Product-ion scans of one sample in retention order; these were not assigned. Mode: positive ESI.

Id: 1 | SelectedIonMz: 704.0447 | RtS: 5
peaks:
645.0120  158
644.0116  999
622.0205  49
602.0239  173
END

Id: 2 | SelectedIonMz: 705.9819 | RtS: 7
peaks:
705.9871  320
685.9715  94
665.9689  51
645.0174  194
644.0085  999
602.0255  269
582.0096  40
END

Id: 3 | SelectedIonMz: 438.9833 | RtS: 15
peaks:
404.0104  118
403.0082  999
382.0269  31
381.0208  212
323.0197  44
256.8208  28
255.0309  59
199.9900  47
198.8618  39
191.0410  43
164.9284  43
138.9065  29
82.9455  38
80.9477  97
END

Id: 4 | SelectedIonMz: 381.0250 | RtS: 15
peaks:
381.0228  204
337.0357  69
323.0195  82
269.0471  54
255.0318  190
207.0132  59
204.0539  42
203.0522  999
199.9905  266
164.9294  116
160.0361  33
138.9049  51
82.9442  117
80.9473  167
END

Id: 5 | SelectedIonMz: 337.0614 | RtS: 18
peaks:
337.0615  999
280.0598  110
279.0554  752
261.0437  144
233.0498  216
221.0504  115
217.0548  208
204.0228  896
203.0759  470
178.0082  254
175.0436  297
146.0187  394
138.0514  219
132.0022  638
END

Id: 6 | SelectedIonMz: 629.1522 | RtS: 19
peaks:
353.0301  13
339.0655  30
338.0642  156
337.0612  999
331.0492  21
316.0882  20
315.0789  108
293.0983  23
279.0570  21
247.0651  19
204.0242  32
160.0589  19
END

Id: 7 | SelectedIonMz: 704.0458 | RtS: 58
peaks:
685.9682  62
645.0066  105
644.0104  999
622.0208  41
602.0250  151
END

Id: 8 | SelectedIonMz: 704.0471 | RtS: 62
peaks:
685.9858  40
645.0190  84
644.0096  999
622.0233  40
602.0292  163
84.9561  39
80.9466  52
END

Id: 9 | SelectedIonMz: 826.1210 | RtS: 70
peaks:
644.0102  10
624.0336  23
623.0320  132
622.0286  999
540.0032  12
249.0603  13
206.0991  20
205.0969  140
189.0736  44
188.0698  320
146.0585  16
END

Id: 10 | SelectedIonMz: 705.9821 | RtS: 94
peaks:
705.9821  271
685.9703  51
645.0171  154
644.0091  999
622.0203  103
603.0266  66
602.0234  228
END

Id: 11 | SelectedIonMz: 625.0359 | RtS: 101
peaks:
623.0316  172
622.0286  999
558.0165  34
541.0097  16
540.0059  110
477.9895  41
475.9936  23
455.9860  22
415.9736  14
413.9762  15
393.9708  22
331.9539  13
END

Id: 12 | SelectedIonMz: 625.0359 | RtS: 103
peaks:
623.0316  176
622.0287  999
558.0159  36
541.0085  14
540.0060  107
477.9888  41
475.9926  24
455.9878  21
415.9720  15
413.9757  15
393.9702  22
331.9529  13
END

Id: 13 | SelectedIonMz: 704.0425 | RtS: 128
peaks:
685.9797  51
646.0128  56
645.0045  119
644.0085  999
602.0197  166
END

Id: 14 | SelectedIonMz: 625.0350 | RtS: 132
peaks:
623.0318  183
622.0290  999
558.0161  36
541.0107  15
540.0067  112
477.9892  46
475.9944  25
455.9864  19
415.9742  13
413.9770  16
393.9703  23
351.9594  11
331.9547  12
END

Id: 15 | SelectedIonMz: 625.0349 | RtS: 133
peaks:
623.0316  182
622.0285  999
558.0167  38
541.0090  15
540.0063  111
477.9885  46
475.9928  28
455.9881  23
415.9723  17
413.9775  17
393.9708  26
331.9532  15
289.9426  10
END

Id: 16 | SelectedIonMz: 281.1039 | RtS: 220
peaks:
279.0923  55
224.0289  72
223.0351  49
222.0306  125
201.0491  73
182.0157  430
181.0250  128
180.0209  999
178.0405  46
176.0286  83
154.0230  91
152.0267  207
143.0743  114
117.0573  69
END

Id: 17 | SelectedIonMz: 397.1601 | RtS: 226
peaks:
397.1598  999
361.1813  71
295.1986  11
131.0021  13
115.9596  14
END

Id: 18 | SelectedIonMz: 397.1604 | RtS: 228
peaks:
397.1596  999
361.1826  52
140.0694  18
115.9587  35
END

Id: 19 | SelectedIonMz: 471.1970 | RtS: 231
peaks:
471.1957  999
468.2647  11
436.2172  17
435.2172  83
353.0882  24
311.0791  15
259.1151  11
254.1021  10
218.0244  13
183.0942  8
156.0776  27
134.0607  8
113.0214  11
108.0431  12
END

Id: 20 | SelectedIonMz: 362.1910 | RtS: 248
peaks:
362.1886  999
241.1106  127
129.0533  134
111.0432  154
END

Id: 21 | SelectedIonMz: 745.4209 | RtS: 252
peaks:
745.4177  999
705.9915  11
129.0499  9
END

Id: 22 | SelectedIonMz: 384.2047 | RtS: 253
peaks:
384.2056  999
313.2111  240
295.1873  213
END

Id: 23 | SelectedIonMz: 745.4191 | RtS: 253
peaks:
745.4210  999
129.0525  105
END

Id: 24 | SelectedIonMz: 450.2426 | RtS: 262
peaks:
450.2428  999
447.2365  33
341.2406  38
END

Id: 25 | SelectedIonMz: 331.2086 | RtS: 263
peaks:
331.2085  999
329.1909  81
301.1167  20
283.1082  19
256.1130  15
255.1114  220
241.0917  24
240.0889  39
238.0823  14
227.1179  64
227.0742  19
213.1020  17
210.0907  18
123.1161  18
END

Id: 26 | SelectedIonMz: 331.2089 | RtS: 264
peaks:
331.2095  999
329.1935  132
301.1192  14
256.1130  19
255.1126  96
242.1020  22
241.0945  24
240.0918  21
235.1289  14
227.1156  16
227.0797  17
217.0803  23
212.0943  17
121.0671  17
END

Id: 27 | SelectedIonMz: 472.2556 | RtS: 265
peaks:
472.2565  999
470.2477  26
469.7496  17
469.2451  88
166.0872  18
133.0865  38
89.0596  18
END

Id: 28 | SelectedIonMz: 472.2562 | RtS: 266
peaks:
472.2562  999
469.2504  81
161.0771  51
142.9380  94
END

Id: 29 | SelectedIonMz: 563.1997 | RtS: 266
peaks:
563.2014  999
527.2180  108
390.2329  75
389.2312  353
END

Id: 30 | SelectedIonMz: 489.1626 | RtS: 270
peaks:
489.1630  999
453.1853  178
392.9786  55
385.0468  104
367.0457  70
355.0440  115
349.0214  76
333.0610  104
103.0403  98
END

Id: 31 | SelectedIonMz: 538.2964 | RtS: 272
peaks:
538.2960  999
536.2830  11
535.7968  18
535.2853  11
177.1146  14
142.9402  8
133.0861  14
89.0608  17
END

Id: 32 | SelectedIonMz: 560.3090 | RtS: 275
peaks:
560.3093  999
557.7990  33
557.2981  33
535.7869  18
398.8231  18
387.2150  61
329.2072  18
217.0313  18
199.0187  41
END

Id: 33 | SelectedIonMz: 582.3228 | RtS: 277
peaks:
582.3224  999
579.3163  19
558.0095  40
166.0926  14
89.0597  24
80.9469  13
END

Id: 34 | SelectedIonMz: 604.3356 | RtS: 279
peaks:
604.3359  999
602.3347  12
601.8301  25
299.1330  15
177.1114  14
144.0768  11
89.0585  24
END

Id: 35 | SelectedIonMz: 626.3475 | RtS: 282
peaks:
626.3503  49
624.0345  332
623.0302  999
622.0306  33
559.0179  31
542.0142  27
541.0083  100
540.0040  36
478.9947  38
477.9911  14
476.9974  23
456.9925  19
393.9691  22
331.9526  13
END

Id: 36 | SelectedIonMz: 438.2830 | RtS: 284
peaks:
438.2830  999
436.2655  49
370.0835  49
292.2277  77
275.2213  225
274.2179  747
END

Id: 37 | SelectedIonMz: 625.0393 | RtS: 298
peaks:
623.0319  180
622.0286  999
558.0165  38
541.0099  16
540.0060  118
477.9892  43
475.9925  26
455.9877  22
415.9729  16
413.9767  14
393.9711  25
331.9531  14
END

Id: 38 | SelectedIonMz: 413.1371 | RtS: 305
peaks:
271.2066  35
254.1998  68
253.1954  166
214.1649  36
213.1619  116
197.1310  82
187.1471  20
175.1492  30
174.1498  37
161.1308  31
159.1122  23
145.0980  46
142.9377  999
133.1011  31
END

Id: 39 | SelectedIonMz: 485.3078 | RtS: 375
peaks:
485.3099  999
483.2944  110
483.2396  26
111.0426  28
80.9483  28
END

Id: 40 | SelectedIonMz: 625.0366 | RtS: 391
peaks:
623.0314  180
622.0288  999
558.0161  33
541.0086  15
540.0063  106
477.9911  37
475.9925  22
455.9877  18
415.9715  17
413.9763  18
393.9706  23
331.9527  12
END

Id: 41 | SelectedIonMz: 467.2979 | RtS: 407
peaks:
467.2964  999
465.2797  154
END

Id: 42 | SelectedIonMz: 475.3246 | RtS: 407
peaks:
475.3247  999
395.2019  54
361.2332  131
END

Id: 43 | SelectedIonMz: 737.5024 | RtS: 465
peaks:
737.5024  999
703.3561  50
END

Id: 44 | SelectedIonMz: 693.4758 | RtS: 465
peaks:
693.4773  999
343.2205  26
END

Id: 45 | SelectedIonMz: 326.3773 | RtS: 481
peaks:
326.3777  999
186.2215  200
END

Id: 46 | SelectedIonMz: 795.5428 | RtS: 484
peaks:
795.5443  999
793.4885  43
END

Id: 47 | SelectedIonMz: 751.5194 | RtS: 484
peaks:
751.5173  999
343.2263  28
256.8205  25
END

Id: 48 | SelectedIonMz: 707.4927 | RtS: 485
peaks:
707.4924  999
644.0125  14
END

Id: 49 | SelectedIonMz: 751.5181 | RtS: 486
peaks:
751.5198  999
END

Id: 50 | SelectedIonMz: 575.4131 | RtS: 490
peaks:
575.4130  999
575.3339  28
END

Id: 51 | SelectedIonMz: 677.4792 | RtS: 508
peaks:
677.4808  999
376.3249  28
80.9458  26
END

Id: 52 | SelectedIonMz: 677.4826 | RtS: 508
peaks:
677.4775  999
675.4409  31
END

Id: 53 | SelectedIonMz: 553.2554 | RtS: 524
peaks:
553.2558  999
551.6278  74
551.3492  12
550.6291  172
420.1771  18
419.1826  56
256.8257  9
196.8652  12
END

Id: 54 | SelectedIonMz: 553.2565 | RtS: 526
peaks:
553.2559  999
551.6302  107
551.3510  27
550.6291  315
471.3647  29
420.1874  29
419.1827  72
361.2305  45
140.9022  22
80.9463  28
END

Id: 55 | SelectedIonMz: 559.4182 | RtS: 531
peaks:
559.4171  999
END

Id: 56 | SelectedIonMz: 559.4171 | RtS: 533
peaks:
559.4197  999
END

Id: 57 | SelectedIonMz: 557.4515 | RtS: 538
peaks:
303.2141  17
302.2139  148
301.2111  999
END

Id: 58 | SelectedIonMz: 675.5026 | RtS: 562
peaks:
675.5005  999
196.8631  30
END

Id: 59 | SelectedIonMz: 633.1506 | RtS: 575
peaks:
633.1490  999
371.0990  12
360.0304  15
358.0749  19
357.0683  72
356.0683  16
355.0701  35
343.0143  21
301.0614  22
299.0618  20
283.0500  19
227.0408  15
225.0544  20
223.0618  23
END

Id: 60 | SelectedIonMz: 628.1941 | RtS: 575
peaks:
429.0885  114
371.1031  200
360.0240  111
359.0278  147
357.0648  201
356.0692  383
355.0692  999
341.0166  144
299.0618  259
285.0113  330
281.0526  224
266.9999  260
225.0443  184
223.0635  531
END

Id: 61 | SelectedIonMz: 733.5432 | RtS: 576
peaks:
733.5410  999
284.8140  46
196.8667  60
140.9011  47
END

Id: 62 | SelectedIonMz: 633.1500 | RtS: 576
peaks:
633.1498  999
361.0266  18
359.0669  18
358.0674  29
357.0657  71
355.0685  43
301.0575  19
299.0647  21
287.0068  15
285.0089  18
283.0495  18
281.0513  23
225.0535  21
223.0641  31
END

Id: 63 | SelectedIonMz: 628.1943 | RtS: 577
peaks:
625.0388  150
372.1040  130
371.1012  176
359.0269  207
357.0693  165
356.0692  350
355.0705  999
300.0623  110
299.0616  306
285.0095  253
281.0504  223
267.0009  254
225.0437  247
223.0629  522
END

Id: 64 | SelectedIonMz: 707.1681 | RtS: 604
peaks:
707.1698  999
431.0919  27
361.0252  30
358.0645  20
357.0682  56
356.0678  37
355.0701  31
342.7776  27
341.0199  25
299.0601  21
284.8151  19
281.0484  25
223.0647  46
80.9484  19
END

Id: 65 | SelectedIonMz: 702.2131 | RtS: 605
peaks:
430.0878  112
429.0870  202
371.1001  165
360.0297  115
359.0273  335
357.0710  133
356.0695  309
355.0688  999
341.0186  187
299.0614  252
285.0098  231
281.0493  195
225.0444  124
223.0625  338
END

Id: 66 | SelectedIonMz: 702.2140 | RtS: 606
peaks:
429.0890  199
371.0999  222
360.0280  109
359.0291  297
357.0695  193
356.0717  291
355.0698  999
341.0152  180
299.0620  319
285.0094  197
281.0511  207
266.9991  159
225.0431  89
223.0629  419
END

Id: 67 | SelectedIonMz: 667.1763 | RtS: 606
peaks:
429.0895  320
361.0280  296
360.0309  394
359.0292  999
355.0714  302
342.0142  267
341.0173  664
311.2950  196
285.0091  244
239.0947  355
225.0431  406
221.0842  217
149.0445  432
147.0644  180
END

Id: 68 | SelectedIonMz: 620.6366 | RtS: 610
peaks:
558.0161  332
541.0085  92
540.0060  999
477.9882  346
475.9935  215
457.9835  56
455.9886  190
415.9734  121
413.9774  114
393.9705  166
353.9549  49
351.9600  61
331.9543  97
289.9435  53
END

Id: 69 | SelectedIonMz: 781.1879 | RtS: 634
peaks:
781.1893  999
431.0889  23
373.0968  35
359.0276  22
358.0673  27
357.0681  67
356.0701  60
355.0703  88
301.0590  30
300.0618  23
299.0632  28
285.0090  23
281.0504  23
223.0619  35
END

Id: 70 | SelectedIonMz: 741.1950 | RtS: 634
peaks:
415.0356  264
359.0279  527
355.0686  256
344.9781  174
341.0175  362
300.0632  195
299.0612  999
281.0516  787
239.0943  303
225.0422  225
221.0836  276
167.0546  212
149.0450  477
147.0648  271
END

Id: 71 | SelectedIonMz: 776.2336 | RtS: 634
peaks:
429.0888  226
372.1009  102
371.1012  300
359.0294  222
357.0705  169
356.0691  341
355.0697  999
341.0171  165
299.0607  350
297.0829  97
285.0091  155
281.0523  202
266.9990  96
223.0627  289
END

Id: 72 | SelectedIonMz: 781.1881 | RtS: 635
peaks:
781.1889  999
371.1036  31
361.0278  40
359.0304  39
358.0695  26
357.0727  56
356.0717  63
355.0705  121
300.0616  29
299.0659  51
297.0805  26
285.0075  49
281.0520  39
223.0616  56
END

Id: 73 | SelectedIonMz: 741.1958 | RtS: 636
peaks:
415.0352  412
359.0267  718
355.0723  289
341.0161  300
300.0625  439
299.0616  996
282.0540  234
281.0500  999
239.0927  277
225.0418  293
221.0848  316
207.0298  234
149.0447  313
147.0653  260
END

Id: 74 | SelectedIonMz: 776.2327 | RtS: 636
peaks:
429.0873  302
371.1020  407
359.0280  396
357.0666  200
356.0723  402
355.0702  999
341.0174  154
299.0612  465
297.0822  142
285.0091  194
281.0527  207
225.0415  162
223.0643  322
149.0443  147
END

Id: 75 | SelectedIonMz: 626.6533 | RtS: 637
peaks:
625.0346  103
624.0334  730
623.0302  999
622.0275  87
560.0184  43
559.0200  66
542.0087  85
541.0073  175
540.0016  39
478.9930  74
477.9901  39
393.9664  36
289.9441  34
190.9011  50
END

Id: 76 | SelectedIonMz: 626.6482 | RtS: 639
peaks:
625.0369  63
624.0344  757
623.0317  999
622.0299  50
559.0200  74
542.0099  53
541.0110  137
540.0075  65
478.9902  40
477.9925  41
476.9949  42
456.9849  37
415.9793  39
393.9675  51
END

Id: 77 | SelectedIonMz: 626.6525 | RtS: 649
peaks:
625.0367  76
624.0347  548
623.0313  999
622.0310  66
559.0166  55
542.0054  73
541.0089  166
540.0020  39
478.9889  56
477.9908  30
456.9850  33
394.9752  36
393.9741  41
190.9007  47
END

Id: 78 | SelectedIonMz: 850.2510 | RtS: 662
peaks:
445.1208  107
430.0851  112
429.0894  229
372.1009  147
371.1010  373
359.0287  226
357.0699  163
356.0699  302
355.0699  999
341.0175  167
299.0610  312
285.0092  150
281.0513  168
223.0623  230
END

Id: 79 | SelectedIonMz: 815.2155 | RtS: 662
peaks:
415.0385  178
359.0272  197
357.0674  211
356.0693  328
355.0692  999
341.0165  167
300.0607  142
299.0622  507
285.0092  202
281.0494  308
239.0940  234
225.0434  112
221.0830  280
149.0442  254
END

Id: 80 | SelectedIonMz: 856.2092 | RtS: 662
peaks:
856.2061  999
373.0992  91
372.0990  89
371.1038  82
361.0258  67
360.0257  58
359.0292  55
358.0686  98
357.0700  259
356.0697  200
355.0688  181
300.0594  57
299.0666  68
281.0508  51
END

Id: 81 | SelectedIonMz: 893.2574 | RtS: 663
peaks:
445.1190  107
429.0897  246
371.0992  217
359.0283  262
357.0666  183
356.0689  317
355.0690  999
341.0179  200
299.0614  256
281.0507  162
266.9978  105
239.0947  103
223.0625  163
149.0436  113
END

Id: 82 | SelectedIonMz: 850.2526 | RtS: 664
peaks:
445.1180  135
429.0881  276
372.1043  111
371.1005  318
359.0255  293
357.0698  230
356.0700  261
355.0688  999
341.0180  181
300.0632  111
299.0610  283
285.0097  167
281.0494  204
223.0615  257
END

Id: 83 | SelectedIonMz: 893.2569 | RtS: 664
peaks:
431.0839  121
429.0865  272
373.1020  160
371.0992  243
359.0298  224
357.0646  156
356.0704  442
355.0685  999
341.0139  180
299.0612  206
281.0508  162
225.0429  135
190.9009  127
149.0454  125
END

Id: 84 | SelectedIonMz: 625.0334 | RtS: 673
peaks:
623.0314  181
622.0285  999
558.0170  37
541.0070  14
540.0066  107
477.9886  45
475.9933  24
455.9869  17
415.9709  16
413.9769  15
393.9700  21
331.9532  11
END

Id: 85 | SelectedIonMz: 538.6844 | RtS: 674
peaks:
536.6193  53
453.7915  86
426.8017  50
408.7862  181
381.8050  62
379.7820  73
363.7842  89
336.8030  100
318.7923  186
300.3099  95
299.3055  251
283.2821  142
282.2797  999
281.2934  176
END

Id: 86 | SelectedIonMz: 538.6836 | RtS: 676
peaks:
453.7832  82
426.7965  61
408.7828  90
381.7995  53
363.7922  107
355.0723  45
336.8013  65
318.7943  45
299.3067  134
284.2886  51
283.2820  132
282.2780  999
281.7447  42
281.2966  184
END

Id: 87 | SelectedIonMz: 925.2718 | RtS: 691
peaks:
431.0828  120
430.0883  144
429.0886  313
372.1015  144
371.1005  347
359.0264  245
357.0683  220
356.0707  293
355.0694  999
341.0170  143
299.0622  215
285.0115  118
281.0512  159
223.0631  166
END

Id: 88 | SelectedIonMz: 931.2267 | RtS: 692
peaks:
931.2260  597
929.2255  999
431.0882  79
429.0892  86
374.1025  100
373.1002  92
372.0987  107
361.0249  85
358.0651  83
357.0680  308
356.0715  166
355.0670  162
300.0609  92
223.0667  79
END

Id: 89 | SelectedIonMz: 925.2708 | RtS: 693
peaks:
445.1208  120
430.0882  134
429.0865  314
372.1018  142
371.1018  389
359.0291  277
357.0662  186
356.0695  344
355.0696  999
341.0202  121
299.0599  198
285.0099  123
281.0516  127
223.0617  201
END

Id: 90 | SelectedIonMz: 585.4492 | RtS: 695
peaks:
585.4489  999
583.4765  39
558.0157  79
529.3843  53
329.1631  49
227.1268  41
190.9001  44
83.0814  39
82.9456  89
80.9477  94
END

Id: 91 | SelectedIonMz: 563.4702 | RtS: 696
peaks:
561.5271  105
561.4005  277
560.5210  219
327.3403  112
310.3103  285
299.3072  93
295.1182  74
282.2784  206
237.1124  924
210.1187  243
209.1161  999
191.1032  85
107.9652  91
80.9478  86
END

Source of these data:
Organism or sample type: Homo sapiens
Instrument: maXis
Preparation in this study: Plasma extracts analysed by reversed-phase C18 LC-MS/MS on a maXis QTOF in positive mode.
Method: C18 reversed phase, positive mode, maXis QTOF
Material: blood plasma
Study: ONR - Human-Plasma - QTOF
Accession: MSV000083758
